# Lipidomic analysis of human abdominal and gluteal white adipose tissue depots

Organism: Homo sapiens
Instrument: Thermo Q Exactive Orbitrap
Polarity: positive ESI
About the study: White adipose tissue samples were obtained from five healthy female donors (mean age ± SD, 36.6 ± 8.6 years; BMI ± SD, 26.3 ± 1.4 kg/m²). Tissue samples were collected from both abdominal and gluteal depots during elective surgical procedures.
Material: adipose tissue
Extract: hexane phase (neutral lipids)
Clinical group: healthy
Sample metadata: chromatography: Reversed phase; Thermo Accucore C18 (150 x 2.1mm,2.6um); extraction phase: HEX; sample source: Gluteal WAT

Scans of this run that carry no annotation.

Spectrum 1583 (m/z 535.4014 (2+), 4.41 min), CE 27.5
strong (>30%): 89.060 133.086 177.112
medium (5-30%): 85.102 87.045 96.963 102.068 124.081 149.117 221.139

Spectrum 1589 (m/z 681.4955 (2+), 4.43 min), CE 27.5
strong (>30%): 133.086 177.113
medium (5-30%): 96.966 97.102 117.092 124.081 149.118 155.099 175.097 221.139

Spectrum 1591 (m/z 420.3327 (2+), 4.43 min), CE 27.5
strong (>30%): 89.060 135.117 191.180 195.123
medium (5-30%): 65.655 95.086 121.102 133.086 153.128 164.921

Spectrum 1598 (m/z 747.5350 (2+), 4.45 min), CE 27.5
strong (>30%): 133.086 177.112
medium (5-30%): 117.091 124.081 131.071 175.097 221.138
weak (<5%): 111.117 134.090 155.099

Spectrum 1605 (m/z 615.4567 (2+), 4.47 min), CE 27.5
strong (>30%): 89.060 133.086 177.113
medium (5-30%): 85.102 87.045 96.964 97.102 117.092 149.117 221.139

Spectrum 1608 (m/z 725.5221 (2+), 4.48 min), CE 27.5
strong (>30%): 133.086 177.112
medium (5-30%): 102.068 117.091 131.071 221.139 426.330 451.342 452.347 578.524

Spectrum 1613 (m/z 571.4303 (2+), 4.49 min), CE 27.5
strong (>30%): 89.060 133.086 177.112
medium (5-30%): 85.102 87.045 107.071 117.092 124.081 149.118 164.921

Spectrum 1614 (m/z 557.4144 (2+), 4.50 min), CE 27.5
strong (>30%): 89.060 133.086 177.112
medium (5-30%): 85.102 87.045 96.963 117.091 149.118 155.099 164.921

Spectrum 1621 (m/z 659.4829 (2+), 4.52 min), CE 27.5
strong (>30%): 133.086 177.112
medium (5-30%): 97.102 102.068 117.091 124.081 131.071 149.118 199.126 221.139

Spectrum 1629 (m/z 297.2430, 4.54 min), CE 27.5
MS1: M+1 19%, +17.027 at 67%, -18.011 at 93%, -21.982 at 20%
strong (>30%): 57.071 71.086 81.071 83.086 95.086 109.102 121.102 135.117 279.232 297.241

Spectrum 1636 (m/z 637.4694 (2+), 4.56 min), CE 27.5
strong (>30%): 89.060 133.086 177.113 525.181 581.244
medium (5-30%): 117.091 124.081 149.118 393.086 469.118

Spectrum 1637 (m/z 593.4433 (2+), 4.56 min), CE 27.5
strong (>30%): 89.060 133.086 177.113
medium (5-30%): 85.102 87.045 97.102 117.091 131.071 149.118 221.138
